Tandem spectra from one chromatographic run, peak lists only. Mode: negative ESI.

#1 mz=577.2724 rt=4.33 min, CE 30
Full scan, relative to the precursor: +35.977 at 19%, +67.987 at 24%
LARGE (above 10% of base peak): 577.2655	179.0346	161.0239	149.0455. SMALL (below 10%): 531.2855	515.2849	203.0349	191.0557	135.0456.

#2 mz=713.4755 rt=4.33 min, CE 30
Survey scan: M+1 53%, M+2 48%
LARGE (above 10% of base peak): 713.4736. SMALL (below 10%): 677.5033.

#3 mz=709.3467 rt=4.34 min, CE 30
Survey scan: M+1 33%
LARGE (above 10% of base peak): 547.3146	373.2600	173.0454. SMALL (below 10%): 353.0834.

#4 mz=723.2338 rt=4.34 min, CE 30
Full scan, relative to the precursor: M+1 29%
LARGE (above 10% of base peak): 723.2373	677.4978	611.2531	528.1467. SMALL (below 10%): 691.2144	643.2792	601.1716	567.2668.

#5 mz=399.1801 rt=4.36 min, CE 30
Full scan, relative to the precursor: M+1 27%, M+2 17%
LARGE (above 10% of base peak): 199.1340.

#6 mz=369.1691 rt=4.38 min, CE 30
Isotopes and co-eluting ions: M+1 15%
LARGE (above 10% of base peak): 201.1494. SMALL (below 10%): 201.5068	183.1372	155.1441.

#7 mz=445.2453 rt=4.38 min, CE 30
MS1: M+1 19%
LARGE (above 10% of base peak): 161.0226.

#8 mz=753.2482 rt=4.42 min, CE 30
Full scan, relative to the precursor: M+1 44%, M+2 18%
LARGE (above 10% of base peak): 753.2450	641.2643	630.1787	616.1627. SMALL (below 10%): 721.2235	694.7692	673.2901	609.2330	565.2532	550.2192	536.2078	422.4969	397.1345	309.2108.

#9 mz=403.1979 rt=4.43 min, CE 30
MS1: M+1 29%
LARGE (above 10% of base peak): 157.5320.

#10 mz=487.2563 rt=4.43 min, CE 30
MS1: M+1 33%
LARGE (above 10% of base peak): 161.0234.

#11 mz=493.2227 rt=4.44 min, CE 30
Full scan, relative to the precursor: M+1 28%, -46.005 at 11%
LARGE (above 10% of base peak): 180.0659	161.0241	135.0451. SMALL (below 10%): 387.2548	331.2495	164.0435	161.0461	157.8980	149.0459	113.0234	101.0237.

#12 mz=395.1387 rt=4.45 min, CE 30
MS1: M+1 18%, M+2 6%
LARGE (above 10% of base peak): 395.1385	315.0509	256.9984	165.0203	150.9708. SMALL (below 10%): 300.0273	241.0045	222.9912	198.9914	193.0136	177.0389	151.9785	151.0041.

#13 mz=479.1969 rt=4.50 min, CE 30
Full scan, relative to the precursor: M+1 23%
LARGE (above 10% of base peak): 479.1976	256.9979	177.0405. SMALL (below 10%): 248.1377.

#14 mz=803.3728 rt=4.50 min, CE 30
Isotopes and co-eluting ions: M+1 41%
LARGE (above 10% of base peak): 771.2883	357.1917	315.1831.

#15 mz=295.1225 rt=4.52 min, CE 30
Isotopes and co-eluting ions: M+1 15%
LARGE (above 10% of base peak): 215.1670.

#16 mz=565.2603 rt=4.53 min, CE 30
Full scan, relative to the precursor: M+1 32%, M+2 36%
LARGE (above 10% of base peak): 565.2585	358.1692	206.0823	190.0547	164.0713	148.0438.

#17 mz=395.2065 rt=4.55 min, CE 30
LARGE (above 10% of base peak): 327.2176	315.0519	233.1181	229.1472	165.0192.

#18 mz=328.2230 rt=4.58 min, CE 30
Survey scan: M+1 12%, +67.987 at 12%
LARGE (above 10% of base peak): 172.1043.

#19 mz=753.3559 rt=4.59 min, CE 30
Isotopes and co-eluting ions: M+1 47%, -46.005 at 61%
LARGE (above 10% of base peak): 415.1471	397.1370	309.2073	197.1213	179.0555.

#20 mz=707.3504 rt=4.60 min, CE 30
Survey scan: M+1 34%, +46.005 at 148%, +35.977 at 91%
LARGE (above 10% of base peak): 545.2952	309.2078.

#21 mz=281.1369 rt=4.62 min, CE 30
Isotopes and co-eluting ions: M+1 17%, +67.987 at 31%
LARGE (above 10% of base peak): 195.1359.

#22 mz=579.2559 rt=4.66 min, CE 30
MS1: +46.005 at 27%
LARGE (above 10% of base peak): 519.2249	270.3937	161.0247.

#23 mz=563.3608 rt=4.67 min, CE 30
LARGE (above 10% of base peak): 519.2250	179.0349	161.0243. SMALL (below 10%): 477.2134	135.0450	133.0294.

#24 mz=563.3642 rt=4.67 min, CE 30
LARGE (above 10% of base peak): 519.2253	179.0350	161.0241. SMALL (below 10%): 477.2138	135.0448	133.0292.

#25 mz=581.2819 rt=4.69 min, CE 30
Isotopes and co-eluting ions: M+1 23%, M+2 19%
LARGE (above 10% of base peak): 581.2841	563.2810	374.1999	279.1108	206.0844	164.0717	161.0230.

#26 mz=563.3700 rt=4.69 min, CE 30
LARGE (above 10% of base peak): 519.2247	179.0348	161.0241. SMALL (below 10%): 477.2133	135.0450	133.0291.

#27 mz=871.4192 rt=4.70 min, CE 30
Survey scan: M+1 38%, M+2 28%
LARGE (above 10% of base peak): 871.4185	697.3676.

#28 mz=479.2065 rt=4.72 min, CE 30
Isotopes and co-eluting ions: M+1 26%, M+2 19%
LARGE (above 10% of base peak): 479.2026	311.1877	293.1745	267.1966	162.0271	161.0229.

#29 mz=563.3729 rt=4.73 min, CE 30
LARGE (above 10% of base peak): 519.2247	179.0346	161.0241. SMALL (below 10%): 477.2139	135.0446	133.0293.

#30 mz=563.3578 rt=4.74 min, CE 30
LARGE (above 10% of base peak): 519.2243	179.0347	161.0240. SMALL (below 10%): 477.2140	135.0447	133.0289.

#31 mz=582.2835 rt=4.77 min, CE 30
LARGE (above 10% of base peak): 582.2874	164.0712.

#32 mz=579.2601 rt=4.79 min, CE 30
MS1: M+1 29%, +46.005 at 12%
LARGE (above 10% of base peak): 161.0236.

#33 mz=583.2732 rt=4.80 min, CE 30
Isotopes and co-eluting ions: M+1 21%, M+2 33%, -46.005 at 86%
LARGE (above 10% of base peak): 116.5499.

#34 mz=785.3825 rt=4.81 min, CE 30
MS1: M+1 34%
LARGE (above 10% of base peak): 739.3783	593.3182	431.2695.

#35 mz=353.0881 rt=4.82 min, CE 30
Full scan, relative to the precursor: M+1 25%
LARGE (above 10% of base peak): 191.0562.

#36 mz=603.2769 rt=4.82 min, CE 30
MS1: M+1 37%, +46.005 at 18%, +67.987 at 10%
LARGE (above 10% of base peak): 603.2798	374.1974	206.0819	179.0342	164.0736	161.0244. SMALL (below 10%): 585.2687	356.1975	321.0584	228.0650	133.0300.

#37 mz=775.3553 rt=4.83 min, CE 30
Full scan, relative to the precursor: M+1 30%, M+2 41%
LARGE (above 10% of base peak): 775.3610	775.3459	739.3760	593.3176.

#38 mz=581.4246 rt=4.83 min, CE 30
LARGE (above 10% of base peak): 563.2776	374.1978	372.2175	356.1862	206.0821	164.0716	147.0450. SMALL (below 10%): 581.4175	545.2662	501.2791	354.2099	188.0712.

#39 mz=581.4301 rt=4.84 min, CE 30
LARGE (above 10% of base peak): 563.2778	374.1975	372.2193	356.1868	206.0823	164.0728. SMALL (below 10%): 545.2717	519.2903	501.2804	354.2072	206.1646	188.0684	163.9431	147.0432.

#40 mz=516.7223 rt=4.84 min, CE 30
LARGE (above 10% of base peak): 191.0569	174.0497	173.0458	161.0247.

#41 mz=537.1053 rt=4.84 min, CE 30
LARGE (above 10% of base peak): 519.2524	457.2481	375.0681	354.1718	330.1714	328.1934	206.0826	201.0160	164.0717	147.0449. SMALL (below 10%): 173.0466.

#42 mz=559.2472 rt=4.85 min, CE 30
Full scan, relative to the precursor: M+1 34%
LARGE (above 10% of base peak): 559.2518	330.1712	206.0843	161.0242.

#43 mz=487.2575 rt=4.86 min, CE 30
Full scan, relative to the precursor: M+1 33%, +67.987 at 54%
LARGE (above 10% of base peak): 193.0521.

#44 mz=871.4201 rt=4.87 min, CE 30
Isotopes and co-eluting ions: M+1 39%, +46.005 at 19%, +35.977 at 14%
LARGE (above 10% of base peak): 871.4193	697.3642. SMALL (below 10%): 514.9614.

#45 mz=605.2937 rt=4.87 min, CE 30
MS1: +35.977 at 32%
LARGE (above 10% of base peak): 605.2939	161.0239.

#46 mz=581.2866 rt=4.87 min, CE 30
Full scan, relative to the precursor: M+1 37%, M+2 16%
LARGE (above 10% of base peak): 581.2880	563.2769	374.1976	206.0824	164.0724. SMALL (below 10%): 519.2873	416.2105	372.2189	356.1880	354.2105	339.7527	164.1395	164.1231	147.0444.

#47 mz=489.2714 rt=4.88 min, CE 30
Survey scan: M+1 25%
LARGE (above 10% of base peak): 161.0243.

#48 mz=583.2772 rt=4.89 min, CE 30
LARGE (above 10% of base peak): 565.2743	375.2015	375.0702	206.0808	165.0439	164.0727.

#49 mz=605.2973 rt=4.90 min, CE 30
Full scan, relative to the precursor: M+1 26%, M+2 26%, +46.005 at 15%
LARGE (above 10% of base peak): 605.2980	161.0231.

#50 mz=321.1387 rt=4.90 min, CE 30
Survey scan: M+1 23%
LARGE (above 10% of base peak): 241.1794.

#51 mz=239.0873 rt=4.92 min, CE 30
LARGE (above 10% of base peak): 220.9291	139.0396.

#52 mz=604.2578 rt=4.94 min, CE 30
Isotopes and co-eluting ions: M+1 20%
LARGE (above 10% of base peak): 604.2855.

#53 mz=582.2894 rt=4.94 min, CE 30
LARGE (above 10% of base peak): 582.2867	206.0837	164.0721.

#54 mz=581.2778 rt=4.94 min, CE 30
LARGE (above 10% of base peak): 563.2667	374.1988	356.1890	206.0820	164.0734.

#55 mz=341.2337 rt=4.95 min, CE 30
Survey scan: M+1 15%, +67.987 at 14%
LARGE (above 10% of base peak): 171.1024.

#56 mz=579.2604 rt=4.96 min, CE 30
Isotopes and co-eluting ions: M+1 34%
LARGE (above 10% of base peak): 300.5326.

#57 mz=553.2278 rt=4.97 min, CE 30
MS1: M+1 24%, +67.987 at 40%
LARGE (above 10% of base peak): 266.1884	127.0009.

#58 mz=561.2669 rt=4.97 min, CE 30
LARGE (above 10% of base peak): 561.2723	179.0334	161.0235. SMALL (below 10%): 174.0174.

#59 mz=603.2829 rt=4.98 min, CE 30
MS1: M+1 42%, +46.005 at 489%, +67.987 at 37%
LARGE (above 10% of base peak): 603.2783	206.0828	164.0707	161.0238.

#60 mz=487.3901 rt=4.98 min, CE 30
LARGE (above 10% of base peak): 451.6420.

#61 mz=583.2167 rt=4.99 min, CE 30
LARGE (above 10% of base peak): 375.0659.

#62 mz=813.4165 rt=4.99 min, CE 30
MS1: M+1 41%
LARGE (above 10% of base peak): 813.4147. SMALL (below 10%): 769.3946.

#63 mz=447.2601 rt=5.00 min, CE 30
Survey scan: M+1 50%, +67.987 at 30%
LARGE (above 10% of base peak): 279.2318.

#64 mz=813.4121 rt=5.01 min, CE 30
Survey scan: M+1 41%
LARGE (above 10% of base peak): 813.4132. SMALL (below 10%): 769.3856	653.3336.

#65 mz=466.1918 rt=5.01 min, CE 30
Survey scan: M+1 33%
LARGE (above 10% of base peak): 386.2346	164.0713.

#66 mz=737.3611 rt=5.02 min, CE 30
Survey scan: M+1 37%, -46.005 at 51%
LARGE (above 10% of base peak): 415.1470	397.1356	293.2117. SMALL (below 10%): 634.1227.

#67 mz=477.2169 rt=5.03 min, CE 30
LARGE (above 10% of base peak): 161.0237.

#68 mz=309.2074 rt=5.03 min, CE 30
LARGE (above 10% of base peak): 110.6356.

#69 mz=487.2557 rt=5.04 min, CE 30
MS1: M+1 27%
LARGE (above 10% of base peak): 355.6220.

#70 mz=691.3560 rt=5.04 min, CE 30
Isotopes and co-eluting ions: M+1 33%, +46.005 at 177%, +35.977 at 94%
LARGE (above 10% of base peak): 618.8386	397.1366	293.2116	275.2039.

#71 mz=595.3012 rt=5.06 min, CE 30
LARGE (above 10% of base peak): 595.3032	292.1525	213.1489	206.0817	164.0696.

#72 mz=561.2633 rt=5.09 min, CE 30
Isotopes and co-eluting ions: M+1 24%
LARGE (above 10% of base peak): 164.0701	161.0244.

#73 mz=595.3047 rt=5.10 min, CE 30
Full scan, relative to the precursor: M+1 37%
LARGE (above 10% of base peak): 164.0708.

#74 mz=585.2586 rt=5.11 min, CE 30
LARGE (above 10% of base peak): 585.2647	356.1894	336.0804	206.0819	164.0704.

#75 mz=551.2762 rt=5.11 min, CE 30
LARGE (above 10% of base peak): 206.0826	188.0671	164.0715.

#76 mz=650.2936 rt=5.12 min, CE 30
LARGE (above 10% of base peak): 606.2994.

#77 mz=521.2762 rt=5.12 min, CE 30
LARGE (above 10% of base peak): 521.2803	447.2404	437.1332	429.2296	161.0242	135.0457.

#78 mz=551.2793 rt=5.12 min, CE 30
LARGE (above 10% of base peak): 330.1723	164.0721.

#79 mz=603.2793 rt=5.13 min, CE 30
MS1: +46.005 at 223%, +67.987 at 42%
LARGE (above 10% of base peak): 603.2823	472.4259	455.4716	368.7106	161.0244	135.0417.

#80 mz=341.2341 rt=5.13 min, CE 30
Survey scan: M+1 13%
LARGE (above 10% of base peak): 171.1057.

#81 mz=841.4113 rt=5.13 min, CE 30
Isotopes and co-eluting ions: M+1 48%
LARGE (above 10% of base peak): 841.4071.

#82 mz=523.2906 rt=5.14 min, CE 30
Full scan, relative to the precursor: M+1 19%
LARGE (above 10% of base peak): 523.2837	449.2552	431.2429	161.0252.

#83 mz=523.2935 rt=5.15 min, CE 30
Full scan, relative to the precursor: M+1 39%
LARGE (above 10% of base peak): 523.2953	449.2604	431.2442	161.0245	135.0450.

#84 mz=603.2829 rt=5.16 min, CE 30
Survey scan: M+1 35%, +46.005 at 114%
LARGE (above 10% of base peak): 603.2863	161.0233.

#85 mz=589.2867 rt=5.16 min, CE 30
LARGE (above 10% of base peak): 429.2366.

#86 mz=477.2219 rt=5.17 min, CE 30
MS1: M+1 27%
LARGE (above 10% of base peak): 197.1177.

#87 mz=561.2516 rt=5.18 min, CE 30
LARGE (above 10% of base peak): 164.0709	161.0230.

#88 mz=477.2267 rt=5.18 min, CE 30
LARGE (above 10% of base peak): 197.1176.

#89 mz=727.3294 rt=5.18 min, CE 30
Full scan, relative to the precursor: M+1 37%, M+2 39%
LARGE (above 10% of base peak): 397.1328	293.2100.

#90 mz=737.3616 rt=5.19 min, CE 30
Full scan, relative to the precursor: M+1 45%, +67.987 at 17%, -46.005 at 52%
LARGE (above 10% of base peak): 415.1472	397.1366	293.2118.

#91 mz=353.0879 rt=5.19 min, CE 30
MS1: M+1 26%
LARGE (above 10% of base peak): 191.0559.

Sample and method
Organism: Ipomoea batatas
Instrument: Shimadzu LCMS-9030
Run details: strain: Blesbok; extract: 80% methanol; material: leaves; method: reversed-phase C18, negative mode, Shimadzu LCMS-9030 qTOF; number: 3; chromatography: Reversed phase; Shim pack Velox C18 (100 x 2.1 mm, 2.7 um)
Dataset: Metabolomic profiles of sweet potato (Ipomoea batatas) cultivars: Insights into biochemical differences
